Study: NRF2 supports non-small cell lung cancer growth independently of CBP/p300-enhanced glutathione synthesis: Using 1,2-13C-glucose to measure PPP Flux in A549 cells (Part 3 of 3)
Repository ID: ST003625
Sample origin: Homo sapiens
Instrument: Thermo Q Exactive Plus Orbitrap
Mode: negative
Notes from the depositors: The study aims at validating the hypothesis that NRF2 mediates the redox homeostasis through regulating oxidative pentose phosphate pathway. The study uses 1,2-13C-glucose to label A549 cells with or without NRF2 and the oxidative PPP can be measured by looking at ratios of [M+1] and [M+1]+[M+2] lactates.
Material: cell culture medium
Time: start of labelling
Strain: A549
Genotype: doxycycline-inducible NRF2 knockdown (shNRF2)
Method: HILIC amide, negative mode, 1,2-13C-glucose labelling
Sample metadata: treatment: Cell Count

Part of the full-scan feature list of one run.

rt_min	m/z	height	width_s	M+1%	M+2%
1.84	242.043	6.9e5	23	-	-
1.84	381.882	5.2e5	37	-	-
1.84	89.014	4.3e5	3	-	-
1.84	248.850	3.6e5	2	-	-
1.84	159.102	1.2e5	10	-	-
1.85	127.000	9.8e5	11	6	-
1.85	248.948	8.7e4	6	-	-
1.85	257.176	7.6e4	5	-	-
1.85	132.037	1.2e6	4	-	-
1.85	337.236	9.1e4	10	-	-
1.86	135.970	1.0e6	2	-	-
1.86	99.044	1.3e5	5	-	-
1.87	117.927	8.1e5	2	9	-
1.87	125.042	1.5e5	61	-	-
1.87	237.061	1.3e5	15	-	-
1.87	278.972	9.9e4	4	-	-
1.87	154.993	1.8e5	19	-	-
1.87	251.059	9.0e4	17	-	-
1.88	272.883	2.8e5	7	-	-
1.88	261.134	1.3e5	7	-	-
1.88	312.172	7.5e4	13	-	-
1.88	85.028	2.8e5	18	-	-
1.88	167.023	7.8e4	5	-	-
1.89	136.890	3.4e5	4	-	-
1.89	118.926	3.1e5	5	-	-
1.89	85.003	1.3e5	11	-	-
1.89	117.927	9.1e5	5	-	-
1.89	351.221	1.2e5	14	-	-
1.89	99.924	1.1e5	6	-	-
1.89	192.911	1.0e5	2	-	-
1.89	158.081	9.5e4	8	-	-
1.89	248.948	8.9e4	2	-	-
1.89	201.905	8.5e4	3	-	-
1.90	135.970	1.1e6	2	-	-
1.90	134.893	1.1e6	2	-	-
1.90	158.938	8.0e5	6	-	-
1.90	114.933	4.1e5	6	-	-
1.90	159.938	1.7e5	6	-	-
1.90	86.023	1.5e5	23	-	-
1.90	100.932	1.4e5	6	-	-
1.90	132.899	7.7e4	4	-	-
1.90	127.000	1.1e6	9	-	-
1.90	66.008	1.1e5	13	-	-
1.90	287.984	1.0e5	12	-	-
1.90	137.023	9.5e4	7	-	-
1.90	379.252	9.3e4	4	-	-
1.90	118.917	9.0e4	21	-	-
1.91	253.075	1.1e5	7	-	-
1.91	314.930	9.7e4	7	-	-
1.91	120.056	8.0e4	8	-	-
1.91	257.939	7.6e4	9	-	-
1.91	249.970	8.0e5	129	-	-
1.91	161.913	1.8e5	5	-	-
1.91	392.846	1.6e5	15	-	-
1.92	248.846	5.3e5	9	-	-
1.92	157.122	4.1e5	93	-	-
1.92	273.883	9.4e4	3	-	-
1.92	130.991	9.3e5	15	-	-
1.92	146.907	1.4e5	4	-	-
1.93	114.027	9.9e5	3	-	-
1.93	237.950	7.7e4	6	-	-
1.94	262.989	9.8e4	27	-	-
1.94	285.271	8.3e4	24	-	-
1.94	125.899	8.1e4	6	-	-
1.94	223.046	8.1e4	14	-	-
1.95	62.003	1.2e5	3	-	-
1.97	117.055	2.6e5	7	-	-
1.97	298.156	1.8e5	4	-	-
1.97	248.948	8.7e4	10	-	-
1.98	100.932	1.2e5	4	-	-
1.98	143.020	1.1e5	1	-	-
1.98	98.023	8.1e5	6	-	-
1.98	238.135	7.8e5	4	19	-
1.98	258.046	4.2e5	16	-	-
1.98	240.036	1.8e5	14	-	-
1.98	131.060	1.8e5	3	-	-
1.98	159.065	9.0e4	5	-	-
1.98	256.961	7.5e4	14	-	-
1.99	284.140	9.1e4	3	-	-
1.99	135.970	9.8e5	2	-	-
1.99	249.100	5.1e5	7	-	-
2.00	124.000	2.3e5	38	-	-
2.00	180.041	7.7e4	10	-	-
2.00	200.999	7.5e4	18	-	-
2.01	71.013	1.8e5	4	-	-
2.01	196.853	7.6e4	2	-	-
2.01	135.894	3.5e5	1	-	-
2.01	171.873	1.1e5	6	-	-
2.02	169.877	3.0e5	37	-	-
2.02	127.000	8.5e5	2	-	-
2.02	248.847	5.0e5	7	-	-
2.02	114.935	4.6e5	65	-	-
2.02	236.953	4.1e5	2	-	-
2.02	167.877	3.1e5	37	-	-
2.02	213.879	1.6e5	1	-	-
2.02	169.873	1.0e5	3	-	-
2.03	257.819	1.1e5	1	-	-
2.03	132.899	7.6e5	1	-	-
2.03	119.946	6.3e5	3	-	-
2.03	230.034	3.6e5	2	-	-
